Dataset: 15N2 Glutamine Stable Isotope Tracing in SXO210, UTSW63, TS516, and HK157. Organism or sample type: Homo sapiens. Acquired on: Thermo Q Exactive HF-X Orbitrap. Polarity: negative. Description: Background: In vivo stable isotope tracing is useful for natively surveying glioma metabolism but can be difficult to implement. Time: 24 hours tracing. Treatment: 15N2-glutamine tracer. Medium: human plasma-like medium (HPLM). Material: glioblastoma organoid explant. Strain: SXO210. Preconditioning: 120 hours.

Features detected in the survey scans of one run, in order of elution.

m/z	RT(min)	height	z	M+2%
251.945	7.81	4.9e5	-	-
179.056	7.81	4.8e5	-	-
302.928	7.81	3.6e5	-	-
199.954	7.81	3.5e5	-	-
166.039	7.81	3.2e5	-	-
356.915	7.81	2.9e5	-	-
225.216	7.81	2.6e5	-	-
196.065	7.81	2.6e5	-	-
434.892	7.81	2.2e5	-	-
79.957	7.81	2.1e5	-	-
200.951	7.81	2.0e5	-	-
155.005	7.81	1.2e5	-	-
140.048	7.81	1.2e5	-	-
227.092	7.81	1.0e5	-	-
221.082	7.81	6.6e4	-	-
118.041	7.81	6.2e4	-	-
174.964	7.83	3.3e5	-	-
290.905	7.83	8.4e4	-	-
156.066	7.83	8.2e4	-	-
112.999	7.85	1.0e6	-	-
187.097	7.85	5.8e5	-	-
80.975	7.85	3.1e5	-	-
157.050	7.85	2.9e5	-	-
143.035	7.85	2.6e5	-	-
142.973	7.85	2.6e5	-	-
87.973	7.85	1.8e5	-	-
195.976	7.85	1.5e5	-	-
112.015	7.85	1.4e5	-	-
82.972	7.85	1.4e5	-	-
123.949	7.85	9.9e4	-	-
144.066	7.85	9.1e4	-	-
215.129	7.85	8.6e4	-	-
173.968	7.85	7.7e4	-	-
414.875	7.85	7.4e4	-	-
218.941	7.85	7.1e4	-	-
336.898	7.87	8.8e5	1	18
131.035	7.87	7.7e5	-	-
145.050	7.87	5.3e5	-	-
159.066	7.87	2.8e5	-	-
140.976	7.87	2.7e5	-	-
118.992	7.87	2.6e5	-	-
396.865	7.87	2.4e5	1	-
96.952	7.87	1.6e5	-	-
168.989	7.87	1.3e5	-	-
193.979	7.87	1.3e5	-	-
126.031	7.87	1.3e5	-	-
201.113	7.87	1.1e5	-	-
348.888	7.87	1.1e5	-	-
89.970	7.87	1.0e5	-	-
158.082	7.87	1.0e5	-	-
197.973	7.87	1.0e5	-	-
135.031	7.87	9.8e4	-	-
128.010	7.87	9.5e4	-	-
145.014	7.87	8.0e4	-	-
156.912	7.87	7.9e4	-	-
126.904	7.87	7.2e4	-	-
116.035	7.89	7.7e5	-	-
108.012	7.89	6.3e5	-	-
162.982	7.89	6.0e5	-	-
112.985	7.89	4.8e5	-	-
142.051	7.89	3.0e5	-	-
129.019	7.89	2.8e5	-	-
144.992	7.89	2.8e5	-	-
164.035	7.89	2.1e5	-	-
236.928	7.89	1.6e5	-	-
129.032	7.89	1.2e5	-	-
270.898	7.89	8.2e4	-	-
153.019	7.89	5.1e4	-	-
254.938	7.91	7.0e5	-	-
292.891	7.91	6.0e5	-	-
72.993	7.91	5.4e5	-	-
184.984	7.91	4.5e5	-	-
233.924	7.91	4.3e5	-	-
287.911	7.91	4.2e5	-	-
364.889	7.91	3.7e5	-	-
174.964	7.91	3.5e5	-	-
253.942	7.91	3.4e5	-	-
310.902	7.91	3.3e5	-	-
74.940	7.91	3.0e5	-	-
234.921	7.91	2.5e5	-	-
335.902	7.91	2.4e5	-	-
112.896	7.91	2.3e5	-	-
370.868	7.91	2.1e5	-	-
366.886	7.91	1.9e5	-	-
289.908	7.91	1.8e5	-	-
176.961	7.91	1.6e5	-	-
268.901	7.91	1.5e5	-	-
138.019	7.91	1.3e5	-	-
218.986	7.91	1.2e5	-	-
179.035	7.91	8.7e4	-	-
96.922	7.93	7.7e5	-	-
197.958	7.93	7.2e5	-	-
135.945	7.93	6.7e5	-	-
311.912	7.93	6.2e5	-	-
260.918	7.93	4.5e5	-	-
234.931	7.93	3.8e5	-	-
126.018	7.93	2.6e5	-	-
132.946	7.93	2.5e5	-	-
163.003	7.93	2.2e5	-	-
364.981	7.93	2.0e5	-	-
291.083	7.93	2.0e5	-	-
355.919	7.93	1.9e5	-	-
130.889	7.93	1.9e5	-	-
164.839	7.93	1.8e5	-	-
84.991	7.93	1.6e5	-	-
118.969	7.93	1.2e5	-	-
134.943	7.93	8.3e4	-	-
99.045	7.93	7.4e4	-	-
127.051	7.95	9.3e5	-	-
259.920	7.95	7.7e5	-	-
181.038	7.95	5.6e5	-	-
288.120	7.95	5.3e5	-	-
380.905	7.95	5.1e5	1	-
356.915	7.95	3.7e5	-	-
302.928	7.95	3.6e5	-	-
406.902	7.95	3.5e5	-	-
196.065	7.95	3.2e5	-	-
152.884	7.95	3.2e5	-	-
434.892	7.95	3.1e5	-	-
275.935	7.95	2.9e5	-	-
379.909	7.95	2.8e5	-	-
277.931	7.95	2.7e5	-	-
440.872	7.95	2.6e5	-	-
334.912	7.95	2.2e5	-	-
150.886	7.95	2.1e5	-	-
183.035	7.95	2.1e5	-	-
162.842	7.95	1.7e5	-	-
203.092	7.95	1.6e5	-	-
148.864	7.95	1.6e5	-	-
337.071	7.95	1.3e5	-	-
112.040	7.95	8.7e4	-	-
134.894	7.97	6.1e5	-	-
246.057	7.97	5.1e5	-	-
132.030	7.97	4.8e5	-	-
212.928	7.97	4.8e5	-	-
165.006	7.97	4.7e5	-	-
231.018	7.97	4.0e5	-	-
181.966	7.97	3.7e5	-	-
165.001	7.97	3.4e5	-	-
265.148	7.97	3.0e5	-	-
136.991	7.97	3.0e5	-	-
80.917	7.97	2.8e5	-	-
131.957	7.97	2.6e5	-	-
136.863	7.97	2.5e5	-	-
207.066	7.97	2.2e5	-	-
201.077	7.97	1.8e5	-	-
242.176	7.97	1.8e5	-	-
281.248	7.97	1.8e5	-	-
183.963	7.97	1.6e5	-	-
128.037	7.97	1.6e5	-	-
327.181	7.97	1.5e5	-	-
439.876	7.97	1.4e5	-	-
286.772	7.97	1.4e5	-	-
137.035	7.97	1.3e5	-	-
125.035	7.97	1.3e5	-	-
300.490	7.97	1.2e5	-	-
226.816	7.97	1.2e5	-	-
119.032	7.97	1.1e5	-	-
203.020	7.98	8.1e5	-	-
174.827	7.98	7.7e5	-	-
165.014	7.98	6.8e5	-	-
225.217	7.98	4.9e5	-	-
176.826	7.98	4.5e5	-	-
167.836	7.98	4.5e5	-	-
325.184	7.98	3.4e5	-	-
136.891	7.98	2.6e5	-	-
78.919	7.98	2.0e5	-	-
300.749	7.98	2.0e5	-	-
98.968	7.98	1.7e5	-	-
137.986	7.98	1.6e5	-	-
184.061	7.98	1.5e5	-	-
171.832	7.98	1.4e5	-	-
309.171	7.98	1.3e5	-	-
185.082	7.98	1.3e5	-	-
139.015	7.98	9.5e4	-	-
124.004	7.98	7.1e4	-	-
169.833	8.00	3.9e5	-	-
145.064	8.00	2.5e5	-	-
205.017	8.00	2.5e5	-	-
222.978	8.00	2.4e5	-	-
284.775	8.00	2.3e5	-	-
319.027	8.00	2.1e5	-	-
268.801	8.00	1.9e5	-	-
129.092	8.00	1.7e5	-	-
218.994	8.00	1.7e5	-	-
135.971	8.00	1.6e5	-	-
147.030	8.00	1.4e5	-	-
262.976	8.00	1.3e5	-	-
378.097	8.00	1.2e5	-	-
192.958	8.00	9.4e4	-	-
77.857	8.00	8.8e4	-	-
341.109	8.02	5.8e5	-	-
77.040	8.02	4.3e5	-	-
114.936	8.02	2.6e5	-	-
92.975	8.02	1.6e5	-	-
114.056	8.02	1.0e5	-	-
121.054	8.04	6.5e5	-	-
156.001	8.04	5.5e5	-	-
165.002	8.04	3.6e5	-	-
229.071	8.04	1.6e5	-	-
401.130	8.04	1.4e5	-	-
110.025	8.04	1.1e5	-	-
302.881	8.04	9.6e4	-	-
300.883	8.06	2.8e5	-	-
99.020	8.08	1.2e5	-	-
269.248	8.08	8.8e4	-	-
299.026	8.08	8.0e4	-	-
83.025	8.10	7.6e5	-	-
109.041	8.10	4.2e5	-	-
116.972	8.10	3.5e5	-	-
82.030	8.10	1.6e5	-	-
135.045	8.10	1.3e5	-	-
189.005	8.12	6.7e5	-	-
165.002	8.12	4.2e5	-	-
299.097	8.12	1.7e5	-	-
126.019	8.12	1.3e5	-	-
121.040	8.12	1.2e5	-	-
142.020	8.12	1.2e5	-	-
342.112	8.12	9.1e4	-	-
165.031	8.14	4.2e5	-	-
240.969	8.14	1.5e5	-	-
121.054	8.16	9.1e5	-	-
305.011	8.16	8.2e5	-	-
121.005	8.16	7.3e5	-	-
114.019	8.16	6.3e5	-	-
165.005	8.16	6.1e5	-	-
121.026	8.16	5.5e5	-	-
285.081	8.16	5.3e5	-	-
225.218	8.16	5.1e5	-	-
213.049	8.16	2.9e5	-	-
125.899	8.16	2.5e5	-	-
191.002	8.16	2.2e5	-	-
121.019	8.16	1.7e5	-	-
86.025	8.16	1.5e5	-	-
201.025	8.16	1.4e5	-	-
243.029	8.16	1.4e5	-	-
114.980	8.16	9.8e4	-	-
113.035	8.17	7.8e5	-	-
77.040	8.17	6.6e5	-	-
76.970	8.17	3.5e5	-	-
174.954	8.17	3.4e5	-	-
153.028	8.17	2.6e5	-	-
95.025	8.17	2.0e5	-	-
121.021	8.17	1.8e5	-	-
96.977	8.17	1.7e5	-	-
187.061	8.17	1.6e5	-	-
272.883	8.17	1.4e5	-	-
85.029	8.17	1.1e5	-	-
154.014	8.17	1.0e5	-	-
288.909	8.19	8.9e5	-	-
83.025	8.19	7.4e5	-	-
231.018	8.19	7.1e5	-	-
173.957	8.19	4.9e5	-	-
166.062	8.19	4.1e5	-	-
235.953	8.19	3.4e5	-	-
233.924	8.19	3.0e5	-	-
156.028	8.19	2.8e5	-	-
95.980	8.19	2.6e5	-	-
266.910	8.19	2.3e5	-	-
122.022	8.19	2.2e5	-	-
211.886	8.19	2.1e5	-	-
264.913	8.19	2.0e5	-	-
285.989	8.19	1.9e5	-	-
212.075	8.19	1.7e5	-	-
242.985	8.19	1.6e5	-	-
123.056	8.19	1.3e5	-	-
77.812	8.19	8.7e4	-	-
123.902	8.21	6.8e5	-	-
247.990	8.21	5.2e5	-	-
207.891	8.21	3.9e5	-	-
209.888	8.21	3.8e5	-	-
194.906	8.21	3.7e5	-	-
287.911	8.21	3.2e5	-	-
170.012	8.21	2.3e5	-	-
75.022	8.21	2.3e5	-	-
174.829	8.21	2.2e5	-	-
254.961	8.21	1.7e5	-	-
189.077	8.21	1.6e5	-	-
138.019	8.21	1.5e5	-	-
300.491	8.21	1.5e5	-	-
156.944	8.21	1.4e5	-	-
289.908	8.21	1.1e5	-	-
208.878	8.21	1.1e5	-	-
140.035	8.21	1.0e5	-	-
155.947	8.21	1.0e5	-	-
116.934	8.21	9.8e4	-	-
160.949	8.21	9.1e4	-	-
225.215	8.23	4.1e5	-	-
140.072	8.23	2.2e5	-	-
139.007	8.23	1.8e5	-	-
364.889	8.23	1.7e5	-	-
165.578	8.23	1.4e5	-	-
108.021	8.23	1.1e5	-	-
166.054	8.25	5.9e5	-	-
339.200	8.25	1.8e5	-	-
119.011	8.25	1.5e5	-	-
227.201	8.25	1.4e5	-	-
141.019	8.25	1.3e5	-	-
118.969	8.25	1.2e5	-	-
195.051	8.25	1.1e5	-	-
418.901	8.25	9.4e4	-	-
126.017	8.27	6.0e5	-	-
95.976	8.27	3.6e5	-	-
132.982	8.27	2.7e5	-	-
100.985	8.27	2.2e5	-	-
340.924	8.27	2.2e5	-	-
121.038	8.27	2.0e5	-	-
144.975	8.27	1.5e5	-	-
101.062	8.27	1.2e5	-	-
80.917	8.27	7.3e4	-	-
161.994	8.29	2.5e5	-	-
347.059	8.29	2.3e5	-	-
186.038	8.29	2.2e5	-	-
275.054	8.29	1.6e5	-	-
123.020	8.29	1.2e5	-	-
103.040	8.29	1.1e5	-	-
169.098	8.29	9.3e4	-	-
237.124	8.29	8.8e4	-	-
278.000	8.31	5.4e5	-	-
165.033	8.31	4.8e5	-	-
416.962	8.31	1.8e5	-	-
126.019	8.31	1.4e5	-	-
157.006	8.31	9.8e4	-	-
104.037	8.33	2.1e5	-	-
72.009	8.33	1.8e5	-	-
95.025	8.33	1.6e5	-	-
134.036	8.33	1.3e5	-	-
137.035	8.33	1.1e5	-	-
197.958	8.33	9.5e4	-	-
356.898	8.33	9.0e4	-	-
141.019	8.33	8.9e4	-	-
96.970	8.35	9.7e5	-	-
232.979	8.35	5.6e5	-	-
121.005	8.35	5.5e5	-	-
165.027	8.35	4.3e5	-	-
168.989	8.35	1.3e5	-	-
142.020	8.35	1.1e5	-	-
299.026	8.35	9.0e4	-	-
173.082	8.35	8.5e4	-	-
241.217	8.35	6.2e4	-	-
131.071	8.35	5.4e4	-	-
168.043	8.36	9.7e5	1	-
78.959	8.36	3.3e5	-	-
338.984	8.36	3.0e5	-	-
132.056	8.36	2.4e5	-	-
124.051	8.36	1.9e5	-	-
96.009	8.36	1.9e5	-	-
118.041	8.36	1.3e5	-	-
244.059	8.36	1.1e5	-	-
109.041	8.38	4.8e5	-	-
174.088	8.38	2.2e5	-	-
239.060	8.38	1.9e5	-	-
131.082	8.38	1.4e5	-	-
220.944	8.38	1.2e5	-	-
114.980	8.38	1.2e5	-	-
122.985	8.38	1.1e5	-	-
185.118	8.38	1.1e5	-	-
123.009	8.38	9.9e4	-	-
182.059	8.38	8.8e4	-	-
246.981	8.38	7.7e4	-	-
270.101	8.40	5.8e5	-	-
135.031	8.40	6.7e4	-	-
223.020	8.40	6.3e4	-	-
129.092	8.42	1.2e5	-	-
127.897	8.42	1.0e5	-	-
350.040	8.42	1.0e5	-	-
305.976	8.42	7.6e4	-	-
96.987	8.42	6.5e4	-	-
306.176	8.42	5.6e4	-	-
102.021	8.42	5.0e4	-	-
328.058	8.44	7.4e5	1	-
344.032	8.44	3.5e5	-	-
366.014	8.44	1.2e5	-	-
185.082	8.44	9.3e4	-	-
154.966	8.44	7.6e4	-	-
118.051	8.44	6.4e4	-	-
89.042	8.44	5.3e4	-	-
272.089	8.46	3.0e5	-	-
401.130	8.46	1.9e5	-	-
341.109	8.46	1.2e5	-	-
114.980	8.46	1.2e5	-	-
163.284	8.46	7.4e4	-	-
158.127	8.46	6.5e4	-	-
269.212	8.46	6.3e4	-	-
156.912	8.46	6.3e4	-	-
90.028	8.46	5.5e4	-	-
320.011	8.48	3.3e5	-	-
266.005	8.48	2.0e5	-	-
163.061	8.48	1.8e5	-	-
100.004	8.48	1.4e5	-	-
126.031	8.48	1.2e5	-	-
171.139	8.48	1.1e5	-	-
141.019	8.48	8.4e4	-	-
112.040	8.48	7.9e4	-	-
141.056	8.48	5.1e4	-	-
168.028	8.50	1.0e6	-	-
315.081	8.50	6.2e5	1	-
152.002	8.50	6.0e5	-	-
184.002	8.50	2.2e5	-	-
334.054	8.50	2.0e5	-	-
